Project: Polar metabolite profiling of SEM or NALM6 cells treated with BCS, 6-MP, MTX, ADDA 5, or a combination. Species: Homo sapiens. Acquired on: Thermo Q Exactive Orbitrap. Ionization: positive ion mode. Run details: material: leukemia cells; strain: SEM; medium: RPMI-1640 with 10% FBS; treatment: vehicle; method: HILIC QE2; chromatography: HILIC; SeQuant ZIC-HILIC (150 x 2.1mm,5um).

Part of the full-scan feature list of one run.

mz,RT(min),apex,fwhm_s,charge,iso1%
157.061,9.38,7.2e5,16,-,-
237.006,9.38,4.4e5,18,-,-
365.104,9.38,4.3e5,13,-,-
144.982,9.38,3.8e5,32,-,-
320.060,9.38,3.5e5,15,-,-
175.043,9.38,2.3e5,12,-,-
163.050,9.38,2.1e5,9,-,-
492.114,9.38,2.0e5,9,-,-
406.097,9.38,1.9e5,13,-,-
339.070,9.38,1.6e5,12,-,-
182.045,9.38,1.4e5,18,-,-
419.093,9.38,1.4e5,10,-,-
495.091,9.38,1.3e5,6,-,-
258.054,9.38,1.2e5,10,-,-
74.024,9.40,9.8e5,12,-,-
393.102,9.40,8.7e5,15,-,-
551.073,9.40,5.4e5,23,1,37
318.081,9.40,5.2e5,19,-,-
134.058,9.40,4.8e5,12,-,-
209.056,9.40,4.5e5,12,-,-
447.104,9.40,4.3e5,12,-,-
416.067,9.40,4.1e5,25,-,-
264.084,9.40,3.8e5,9,-,-
308.097,9.40,3.4e5,18,-,-
376.042,9.40,2.9e5,22,-,-
346.113,9.40,2.6e5,22,-,-
178.123,9.40,2.2e5,15,-,-
317.097,9.40,2.1e5,15,-,-
146.980,9.40,1.9e5,20,-,-
189.051,9.40,1.8e5,16,-,-
143.034,9.40,1.7e5,12,-,-
165.066,9.40,1.6e5,15,-,-
423.124,9.40,1.6e5,18,-,-
208.081,9.40,1.6e5,10,-,-
375.052,9.40,1.6e5,6,-,-
227.066,9.43,1.6e6,12,-,-
88.039,9.43,1.1e6,12,-,-
378.083,9.43,1.1e6,20,-,-
351.043,9.43,9.1e5,13,-,-
136.060,9.43,9.0e5,10,-,-
362.059,9.43,7.7e5,20,-,-
381.113,9.43,6.0e5,18,-,-
90.055,9.43,5.6e5,13,-,-
368.081,9.43,5.4e5,16,-,-
158.154,9.43,5.0e5,18,-,-
276.998,9.43,5.0e5,16,-,-
272.087,9.43,4.1e5,10,-,-
181.061,9.43,3.7e5,10,-,-
234.060,9.43,3.5e5,20,-,-
342.102,9.43,3.2e5,15,-,-
377.086,9.43,3.0e5,22,-,-
394.077,9.43,3.0e5,23,-,-
323.080,9.43,2.8e5,13,-,-
323.060,9.43,2.6e5,15,-,-
171.029,9.43,2.6e5,6,-,-
255.016,9.43,2.6e5,18,-,-
280.102,9.43,2.4e5,20,-,-
344.097,9.43,2.3e5,31,-,-
183.076,9.43,2.3e5,16,-,-
384.089,9.43,2.3e5,19,-,-
359.108,9.43,2.2e5,19,-,-
262.103,9.43,2.0e5,18,-,-
189.087,9.43,2.0e5,16,-,-
199.071,9.43,1.9e5,15,-,-
309.092,9.43,1.9e5,15,-,-
452.103,9.43,1.8e5,20,-,-
186.040,9.43,1.7e5,15,-,-
474.082,9.43,1.7e5,12,-,-
197.044,9.43,1.6e5,16,-,-
202.082,9.43,1.6e5,32,-,-
155.034,9.43,1.6e5,15,-,-
424.107,9.43,1.6e5,12,-,-
417.113,9.43,1.5e5,16,-,-
118.050,9.43,1.5e5,13,-,-
426.123,9.43,1.4e5,9,-,-
212.055,9.43,1.4e5,15,-,-
540.045,9.43,1.3e5,10,-,-
239.066,9.45,1.7e6,10,1,14
166.071,9.45,1.6e6,15,-,-
188.055,9.45,1.3e6,13,-,-
199.021,9.45,1.2e6,16,-,-
303.082,9.45,1.1e6,13,1,15
232.042,9.45,1.1e6,15,-,-
339.103,9.45,1.1e6,16,-,-
264.071,9.45,9.9e5,15,-,-
382.042,9.45,9.0e5,18,-,-
190.071,9.45,8.7e5,13,-,-
429.059,9.45,8.6e5,12,1,24
433.108,9.45,7.0e5,13,-,-
537.041,9.45,6.9e5,16,-,-
361.085,9.45,6.8e5,9,-,-
221.077,9.45,6.7e5,16,-,-
364.098,9.45,6.5e5,12,-,-
345.042,9.45,5.0e5,12,-,-
230.027,9.45,4.7e5,10,-,-
134.045,9.45,4.5e5,7,-,-
265.103,9.45,4.4e5,38,-,-
213.087,9.45,4.4e5,19,-,-
206.066,9.45,4.2e5,20,-,-
352.086,9.45,4.2e5,13,-,-
195.076,9.45,4.0e5,13,-,-
218.066,9.45,4.0e5,18,-,-
213.048,9.45,3.9e5,9,-,-
320.108,9.45,3.7e5,13,-,-
222.097,9.45,3.6e5,10,-,-
385.069,9.45,3.4e5,12,-,-
421.107,9.45,3.4e5,19,-,-
376.086,9.45,3.2e5,10,-,-
111.008,9.45,3.0e5,20,-,-
366.102,9.45,2.9e5,15,-,-
312.092,9.45,2.9e5,20,-,-
375.091,9.45,2.7e5,12,-,-
170.045,9.45,2.6e5,16,-,-
216.050,9.45,2.6e5,13,-,-
248.124,9.45,2.4e5,20,-,-
124.063,9.45,2.3e5,15,-,-
363.052,9.45,2.3e5,10,-,-
272.076,9.45,2.3e5,18,-,-
349.087,9.45,2.1e5,18,-,-
391.047,9.45,2.0e5,9,-,-
743.087,9.45,2.0e5,10,-,-
375.102,9.45,2.0e5,23,-,-
386.118,9.45,2.0e5,10,-,-
365.118,9.45,1.9e5,16,-,-
159.029,9.45,1.8e5,20,-,-
126.019,9.45,1.8e5,15,-,-
228.050,9.45,1.7e5,16,-,-
360.091,9.45,1.6e5,16,-,-
413.064,9.45,1.6e5,9,-,-
380.118,9.45,1.6e5,10,-,-
345.092,9.45,1.5e5,18,-,-
338.071,9.45,1.5e5,6,-,-
298.053,9.45,1.4e5,15,-,-
231.061,9.48,1.4e6,7,-,-
172.060,9.48,9.8e5,12,-,-
178.071,9.48,8.5e5,10,-,-
364.123,9.48,8.2e5,19,-,-
316.064,9.48,8.2e5,10,-,-
301.052,9.48,7.1e5,7,-,-
214.071,9.48,6.3e5,16,-,-
296.097,9.48,6.2e5,15,-,-
86.060,9.48,5.7e5,13,-,-
340.087,9.48,5.0e5,15,-,-
155.045,9.48,4.9e5,19,-,-
249.071,9.48,4.9e5,9,-,-
160.060,9.48,4.6e5,19,-,-
127.039,9.48,4.2e5,13,-,-
204.044,9.48,4.1e5,22,-,-
164.055,9.48,3.7e5,12,-,-
399.012,9.48,3.7e5,16,-,-
187.024,9.48,3.1e5,12,-,-
101.060,9.48,2.8e5,15,-,-
301.066,9.48,2.6e5,16,-,-
344.058,9.48,2.6e5,18,-,-
334.075,9.48,2.5e5,23,-,-
666.130,9.48,2.4e5,12,-,-
305.049,9.48,2.2e5,19,-,-
317.047,9.48,1.9e5,16,-,-
263.123,9.48,1.9e5,9,-,-
246.108,9.48,1.8e5,12,-,-
233.026,9.48,1.8e5,9,-,-
390.102,9.48,1.5e5,20,-,-
136.039,9.48,1.5e5,34,-,-
143.045,9.48,1.4e5,12,-,-
343.113,9.48,1.3e5,9,-,-
394.106,9.48,1.2e5,10,-,-
330.081,9.48,1.2e5,15,-,-
391.097,9.50,1.3e6,12,1,22
290.098,9.50,1.2e6,12,-,-
148.053,9.50,8.0e5,16,-,-
274.103,9.50,5.9e5,22,-,-
324.092,9.50,5.4e5,22,-,-
315.081,9.50,3.2e5,16,-,-
261.071,9.50,2.6e5,12,-,-
377.118,9.50,2.4e5,16,-,-
100.076,9.50,2.4e5,13,-,-
285.070,9.50,2.1e5,15,-,-
97.028,9.50,1.4e5,73,-,-
252.107,9.53,1.2e6,10,-,-
508.110,9.53,8.7e5,7,-,-
302.098,9.53,7.4e5,16,-,-
232.092,9.53,4.6e5,15,-,-
281.061,9.53,3.9e5,25,-,-
203.114,9.53,3.6e5,15,-,-
332.078,9.53,2.1e5,7,-,-
190.082,9.53,1.7e5,12,-,-
157.134,9.53,1.6e5,7,-,-
338.119,9.55,9.4e5,9,-,-
355.067,9.55,6.9e5,10,-,-
369.053,9.55,5.1e5,9,-,-
85.028,9.55,4.8e5,35,-,-
295.113,9.55,4.3e5,26,-,-
234.097,9.55,2.0e5,18,-,-
85.052,9.55,1.7e5,6,-,-
343.075,9.55,1.5e5,16,-,-
241.081,9.57,6.4e5,13,-,-
368.090,9.57,2.5e5,6,-,-
346.062,9.57,2.1e5,15,-,-
185.071,9.60,1.4e6,6,-,-
136.064,9.60,1.4e6,9,-,-
131.034,9.60,1.2e6,15,-,-
76.039,9.60,7.0e5,16,-,-
198.051,9.60,5.6e5,13,-,-
107.065,9.60,2.5e5,13,-,-
145.050,9.60,1.8e5,9,-,-
149.058,9.62,1.0e6,13,-,-
184.138,9.62,8.6e5,6,-,-
184.058,9.62,7.1e5,19,-,-
317.082,9.62,4.2e5,13,-,-
126.055,9.62,3.5e5,23,-,-
71.072,9.62,3.2e5,10,-,-
538.135,9.62,2.4e5,18,-,-
141.139,9.62,2.4e5,32,-,-
115.039,9.62,2.2e5,13,-,-
163.133,9.62,1.6e5,15,-,-
148.013,9.65,4.4e5,13,-,-
604.060,9.65,4.2e5,10,-,-
148.070,9.65,3.3e5,12,-,-
80.973,9.65,3.2e5,10,-,-
89.055,9.65,2.8e5,13,-,-
80.049,9.65,2.6e5,15,-,-
132.056,9.65,2.3e5,12,-,-
191.164,9.65,2.2e5,15,-,-
170.096,9.65,2.2e5,111,-,-
194.085,9.65,1.8e5,35,-,-
98.984,9.67,1.5e6,7,-,-
86.096,9.67,9.4e5,10,-,-
216.063,9.67,8.5e5,10,-,-
110.057,9.67,6.6e5,15,-,-
148.109,9.67,3.6e5,15,-,-
395.160,9.67,3.1e5,18,-,-
120.044,9.67,1.5e5,13,-,-
421.335,9.67,1.3e5,12,-,-
96.044,9.70,8.0e5,23,-,-
237.108,9.70,5.1e5,16,-,-
140.011,9.70,1.9e5,35,-,-
147.080,9.70,1.9e5,10,-,-
117.102,9.70,1.7e5,13,-,-
389.120,9.72,1.1e6,10,1,12
222.029,9.72,4.0e5,15,-,-
516.152,9.72,2.6e5,15,-,-
378.123,9.72,2.3e5,9,-,-
179.064,9.72,2.1e5,539,-,-
98.984,9.74,1.5e6,12,-,-
427.105,9.74,5.8e5,13,-,-
71.073,9.74,4.8e5,15,-,-
787.124,9.74,3.0e5,6,-,-
182.165,9.74,1.7e5,23,-,-
133.079,9.74,1.7e5,140,-,-
164.143,9.74,1.6e5,18,-,-
184.007,9.77,1.2e6,13,-,-
166.026,9.77,3.4e5,23,-,-
174.128,9.77,3.2e5,89,-,-
220.081,9.79,1.5e6,13,-,-
111.092,9.79,6.5e5,177,-,-
184.045,9.79,5.3e5,13,-,-
123.092,9.79,1.3e5,9,-,-
437.092,9.82,5.1e5,23,-,-
242.126,9.82,2.0e5,19,-,-
174.076,9.82,1.7e5,35,-,-
430.091,9.82,1.6e5,18,-,-
76.458,9.82,1.2e5,7,-,-
116.034,9.84,7.3e5,10,-,-
691.137,9.84,7.1e5,15,1,26
136.060,9.84,6.2e5,10,-,-
710.116,9.84,5.6e5,16,-,-
311.050,9.84,4.2e5,13,-,-
298.096,9.84,3.4e5,23,-,-
264.047,9.84,2.3e5,20,-,-
172.072,9.84,1.7e5,26,-,-
159.076,9.84,1.5e5,12,-,-
90.091,9.84,1.5e5,37,-,-
88.039,9.87,1.6e6,13,-,-
139.055,9.87,1.2e6,12,-,-
74.024,9.87,3.5e5,19,-,-
148.080,9.87,3.4e5,25,-,-
86.096,9.89,4.6e5,6,-,-
530.055,9.89,3.2e5,16,-,-
272.999,9.89,3.0e5,13,-,-
660.146,9.89,2.9e5,23,-,-
92.046,9.89,2.3e5,13,-,-
430.037,9.89,2.0e5,13,-,-
213.160,9.89,1.8e5,542,-,-
323.080,9.89,1.5e5,16,-,-
164.085,9.89,1.4e5,15,-,-
126.266,9.89,1.3e5,9,-,-
177.032,9.89,1.3e5,7,-,-
114.091,9.92,1.4e6,37,-,-
306.075,9.92,1.1e6,12,1,11
376.098,9.92,6.2e5,16,-,-
584.145,9.92,3.4e5,29,-,-
428.093,9.92,3.4e5,10,-,-
376.026,9.92,3.4e5,10,-,-
560.078,9.92,2.3e5,12,-,-
382.145,9.92,1.9e5,15,-,-
407.081,9.92,1.9e5,16,-,-
570.128,9.92,1.7e5,7,-,-
543.025,9.92,1.5e5,12,-,-
267.061,9.92,1.3e5,12,-,-
347.108,9.92,1.2e5,12,-,-
309.079,9.94,1.8e5,10,-,-
357.008,9.94,1.6e5,7,-,-
328.124,9.94,1.6e5,15,-,-
430.108,9.94,1.4e5,6,-,-
527.051,9.96,1.4e6,18,1,22
261.071,9.96,1.3e6,15,-,-
98.984,9.96,1.0e6,13,-,-
173.021,9.96,9.4e5,10,-,-
981.142,9.96,5.8e5,10,1,41
454.119,9.96,3.3e5,19,-,-
340.988,9.96,1.6e5,9,-,-
214.071,9.99,1.0e6,20,-,-
397.069,9.99,7.7e5,18,-,-
413.064,9.99,6.0e5,18,-,-
315.079,9.99,5.4e5,12,-,-
197.092,9.99,4.7e5,48,-,-
279.082,9.99,4.4e5,16,-,-
398.082,9.99,4.1e5,10,-,-
198.076,9.99,3.8e5,18,-,-
277.055,9.99,2.5e5,16,-,-
433.091,9.99,2.4e5,22,-,-
116.107,9.99,1.9e5,149,-,-
136.039,9.99,1.8e5,34,-,-
399.250,9.99,1.7e5,65,-,-
380.167,9.99,1.5e5,32,-,-
181.061,9.99,1.4e5,7,-,-
377.166,9.99,1.3e5,22,-,-
788.614,9.99,1.3e5,19,-,-
306.129,9.99,1.3e5,10,-,-
288.071,9.99,1.2e5,7,-,-
124.039,9.99,1.2e5,19,-,-
173.201,9.99,1.2e5,9,-,-
216.087,10.01,9.1e5,19,-,-
180.066,10.01,7.5e5,19,-,-
602.156,10.01,5.4e5,13,-,-
441.059,10.01,2.8e5,20,-,-
244.190,10.01,2.7e5,505,-,-
188.103,10.01,2.6e5,22,-,-
234.097,10.01,2.5e5,39,-,-
238.092,10.01,2.4e5,42,-,-
489.114,10.01,2.3e5,12,-,-
355.011,10.01,1.9e5,12,-,-
336.140,10.01,1.7e5,10,-,-
199.144,10.01,1.6e5,16,-,-
649.093,10.01,1.6e5,12,-,-
369.053,10.01,1.4e5,10,-,-
243.050,10.01,1.4e5,19,-,-
431.075,10.04,5.0e5,22,-,-
162.055,10.04,4.5e5,25,-,-
953.152,10.04,4.3e5,12,1,43
86.096,10.04,3.5e5,16,-,-
285.094,10.04,1.6e5,151,-,-
682.126,10.04,1.6e5,20,-,-
256.106,10.04,1.3e5,10,-,-
351.043,10.04,1.2e5,16,-,-
499.063,10.06,8.6e5,18,1,24
166.062,10.06,7.2e5,22,-,-
448.047,10.06,6.2e5,13,-,-
215.102,10.06,5.9e5,20,-,-
292.113,10.06,4.6e5,31,-,-
277.150,10.06,3.9e5,13,-,-
379.059,10.06,3.4e5,18,-,-
146.165,10.06,3.2e5,51,-,-
132.121,10.06,2.7e5,23,-,-
230.027,10.06,1.7e5,12,-,-
137.071,10.06,1.7e5,28,-,-
321.053,10.09,5.8e5,12,-,-
256.093,10.09,2.6e5,78,-,-
203.102,10.09,1.8e5,22,-,-
123.100,10.09,1.5e5,22,-,-
491.032,10.09,1.5e5,12,-,-
611.101,10.09,1.4e5,9,-,-
287.158,10.09,1.4e5,9,-,-
205.082,10.11,8.8e5,15,-,-
273.119,10.11,2.7e5,13,-,-
280.102,10.11,2.6e5,48,-,-
147.092,10.11,2.2e5,53,-,-
187.024,10.11,2.1e5,18,-,-
170.045,10.11,1.4e5,16,-,-
255.061,10.11,1.3e5,7,-,-
185.092,10.13,1.0e6,48,-,-
245.113,10.13,9.3e5,15,-,-
72.044,10.13,5.4e5,9,-,-
450.018,10.13,3.0e5,20,-,-
393.102,10.13,2.0e5,18,-,-
143.034,10.13,1.8e5,23,-,-
374.119,10.13,1.3e5,9,-,-
146.980,10.13,1.3e5,6,-,-
172.141,10.13,1.2e5,26,-,-
166.127,10.16,4.2e5,20,-,-
292.102,10.16,1.8e5,32,-,-
169.079,10.16,1.7e5,19,-,-
270.102,10.16,1.4e5,22,-,-
166.063,10.18,1.7e6,20,-,-
113.107,10.18,1.0e6,418,-,-
166.080,10.18,7.9e5,16,-,-
166.058,10.18,3.3e5,12,-,-
625.114,10.18,2.9e5,13,-,-
166.085,10.18,2.8e5,19,-,-
115.123,10.18,2.0e5,527,-,-
